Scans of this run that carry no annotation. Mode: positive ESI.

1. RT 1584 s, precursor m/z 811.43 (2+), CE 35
S (>33%): [736.66 680.09]
M (8-33%): [1165.65 1164.56 788.13 737.59 723.28 681.11 666.17]
W (<8%): [1222.66 1221.65 1166.61 1066.61 1065.53 793.27 789.09 727.71 722.42 667.04]

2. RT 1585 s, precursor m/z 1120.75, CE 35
S (>33%): [1102.46 666.31 665.33]
M (8-33%): [1101.41 1094.58 1084.55 1044.50 1043.34 892.99 570.46]
W (<8%): [1093.66 1083.27 989.74 972.55 893.69 876.30 874.32 860.83 835.23 648.14 602.17]

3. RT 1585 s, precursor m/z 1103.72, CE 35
S (>33%): [1043.48 665.36]
M (8-33%): [1084.65 1083.63 1044.65 892.46 667.42 666.37 647.33 486.38 485.30]
W (<8%): [1073.60 893.57 891.32 834.40 648.32 607.41 339.20]

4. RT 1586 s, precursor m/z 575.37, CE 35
S (>33%): [558.49 557.42 543.40 525.36 437.24 413.32]
M (8-33%): [559.53 556.24 544.42 526.39 508.47 507.32 469.24 443.52 438.33 429.48 419.33 414.37 412.48 411.41 409.30 392.26 372.36 371.31 271.18]
W (<8%): [451.35 391.38 327.50]

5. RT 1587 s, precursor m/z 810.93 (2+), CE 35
S (>33%): [736.69 680.11]
M (8-33%): [1221.68 1165.55 1164.51 1065.54 788.14 737.61 722.57 681.10 666.64 665.91]
W (<8%): [1222.68 1166.64 994.53 794.14 793.26 728.19]

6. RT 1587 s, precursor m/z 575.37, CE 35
S (>33%): [558.47 557.42 543.30 525.41 437.38 413.33]
M (8-33%): [559.51 544.38 540.48 526.44 508.34 507.35 469.45 438.30 429.27 419.31 414.35 411.49 409.30 283.35 271.30]
W (<8%): [548.86 410.64 395.26 391.38 355.20 327.32 239.08]

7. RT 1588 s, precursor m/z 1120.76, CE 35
S (>33%): [1102.35 666.50]
M (8-33%): [1101.24 1084.56 1045.61 1044.40 893.28 875.17 665.43 648.55]
W (<8%): [1103.81 1103.21 1085.41 1083.08 1043.34 971.01 860.61 835.72 667.55]

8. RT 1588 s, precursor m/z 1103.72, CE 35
S (>33%): [1043.48 666.36 665.39 647.39]
M (8-33%): [1084.71 1083.62 1044.60 892.36 667.41 648.42 607.39 486.30 485.35]
W (<8%): [1085.68 1046.46 1045.62 893.46 891.16 834.20 745.32 632.40 536.44 514.36 339.31]

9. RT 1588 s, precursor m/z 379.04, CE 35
S (>33%): [309.98]
M (8-33%): [312.00 310.99]

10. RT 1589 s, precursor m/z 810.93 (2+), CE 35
S (>33%): [737.13 736.34 680.11]
M (8-33%): [1221.63 1165.60 1164.62 1065.59 994.46 793.75 788.15 738.05 727.69 722.70 681.05 666.21]
W (<8%): [1222.59 1166.64 1066.57 995.53 792.81 788.98 780.42 667.16 308.30]

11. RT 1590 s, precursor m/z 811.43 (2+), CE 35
S (>33%): [737.17 736.38 680.10]
M (8-33%): [1221.57 1165.65 1164.59 1065.51 793.68 788.18 727.80 722.60 681.11 666.14]
W (<8%): [1222.69 1166.76 1066.60 994.56 792.78 789.09 723.54 667.06 456.36]

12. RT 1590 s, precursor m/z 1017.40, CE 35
S (>33%): [999.39 981.29 980.34 979.16 807.21 806.34 805.25 789.34 788.47 787.33 761.25 743.11]
M (8-33%): [997.15 982.18 808.32 790.21 778.96 771.08 762.29 760.38 633.28 615.18 614.26 597.33 569.35 497.26]
W (<8%): [725.50 551.48]

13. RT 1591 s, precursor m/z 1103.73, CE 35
S (>33%): [1043.41 666.37 665.32]
M (8-33%): [1084.62 1083.59 1044.52 892.39 667.37 648.34 647.40 607.26 486.41 485.54]
W (<8%): [1045.64 893.45 891.35 859.68 834.34 745.53 608.44 504.30 340.24 338.97]

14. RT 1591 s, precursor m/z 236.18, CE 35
S (>33%): [86.05]
W (<8%): [87.10]

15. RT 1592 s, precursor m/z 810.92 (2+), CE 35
S (>33%): [736.63 680.11]
M (8-33%): [1221.57 1165.60 1164.61 1065.60 793.18 788.14 737.55 723.16 722.47 681.11 666.06]
W (<8%): [1222.59 1166.57 994.58 794.27 727.83]

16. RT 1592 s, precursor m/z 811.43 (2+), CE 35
S (>33%): [736.63 680.10]
M (8-33%): [1221.58 1165.56 1164.57 793.71 788.14 737.58 722.69 681.15 666.11]
W (<8%): [1222.60 1066.54 1065.57 994.49 727.70 723.63 667.01]

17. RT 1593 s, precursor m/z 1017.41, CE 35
S (>33%): [981.26 807.26 789.20 761.06 743.22]
M (8-33%): [999.50 998.87 997.23 982.34 980.32 979.34 823.75 808.44 806.53 805.18 790.33 788.40 787.37 779.09 771.25 761.98 707.41 632.98 615.31 597.42]
W (<8%): [753.18 579.34 552.18]

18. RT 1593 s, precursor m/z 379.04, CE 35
S (>33%): [309.98]
M (8-33%): [312.02 311.01]

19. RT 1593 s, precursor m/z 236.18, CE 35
S (>33%): [86.07]
W (<8%): [87.03]

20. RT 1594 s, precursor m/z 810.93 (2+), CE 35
S (>33%): [737.09 736.41 680.07]
M (8-33%): [1222.68 1221.60 1165.65 1164.52 1065.53 793.71 788.15 727.80 722.74 680.99 666.09]
W (<8%): [1223.68 1166.73 1066.56 994.50 792.89 788.94 737.97 728.65 723.63 666.98 439.31]

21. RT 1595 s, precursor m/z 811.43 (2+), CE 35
S (>33%): [736.61 679.86]
M (8-33%): [1221.64 1165.62 1164.54 1065.58 788.67 787.88 737.47 722.61 680.55 666.15]
W (<8%): [1222.64 1066.58 793.62 792.92 738.07 727.82 667.01]

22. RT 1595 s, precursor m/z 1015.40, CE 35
S (>33%): [981.19 807.06 789.33 761.07]
M (8-33%): [1000.44 999.57 998.83 982.19 980.26 979.14 808.23 805.28 804.54 790.17 788.35 787.30 779.07 771.38 762.00 743.24 633.07 615.40 614.40 597.42]
W (<8%): [997.40 963.23 759.91 631.42]

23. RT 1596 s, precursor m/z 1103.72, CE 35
S (>33%): [1043.39 665.27]
M (8-33%): [1084.58 1083.57 1044.60 892.08 667.42 666.28 648.32 647.33 486.29 485.36]
W (<8%): [1045.57 893.48 745.47 632.42 607.28 514.44 504.32 487.28 339.32]

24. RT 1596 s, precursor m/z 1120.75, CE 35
S (>33%): [1102.53 666.40]
M (8-33%): [1101.48 1085.77 1084.69 1044.74 1044.09 893.44 892.62 665.42 648.36]
W (<8%): [1022.30 859.91 681.65 647.61 607.51 536.38]

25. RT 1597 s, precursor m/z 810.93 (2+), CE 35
S (>33%): [736.61 680.08]
M (8-33%): [1221.54 1165.50 1164.61 1065.54 788.10 737.59 723.14 722.37 681.07 666.53 665.87]
W (<8%): [1222.54 1066.61 994.54 793.29 728.03]

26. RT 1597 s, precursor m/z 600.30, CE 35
S (>33%): [453.36]
M (8-33%): [454.33]
W (<8%): [350.37]

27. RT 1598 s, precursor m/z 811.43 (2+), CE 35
S (>33%): [736.67 680.09]
M (8-33%): [1165.56 1164.56 1065.50 788.23 737.64 722.66 681.04 666.55 665.91]
W (<8%): [1222.48 1221.58 1166.65 994.48 793.23 727.68]

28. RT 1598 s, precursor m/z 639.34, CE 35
S (>33%): [621.39 603.37 585.39 477.35 459.44]
M (8-33%): [622.54 620.28 607.28 573.39 567.16 495.45]
W (<8%): [623.90 615.93 613.53 586.46 575.05 543.48 531.27 519.49 509.20 496.60 478.19 458.37 355.25 337.29 285.34 227.24 211.29]

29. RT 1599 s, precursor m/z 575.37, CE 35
S (>33%): [558.39 543.46 413.30]
M (8-33%): [559.39 557.16 556.00 541.45 526.50 525.53 508.38 507.45 467.23 455.28 437.39 436.37 435.30 427.25 419.49 417.36 414.35 411.42 409.42 391.25 271.20]
W (<8%): [544.12 514.30 469.41 418.65]

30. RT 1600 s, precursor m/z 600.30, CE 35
S (>33%): [453.29]
M (8-33%): [454.28]

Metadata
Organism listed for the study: Solanum melongena
MS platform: LTQ-FT (Thermo Fisher Scientific)
Run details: cultivar: Senryounigou; organism: Solanum melongena; tissue: flesh of fruit
Dataset: Comparison of metabolites among eggplant fruit tissues
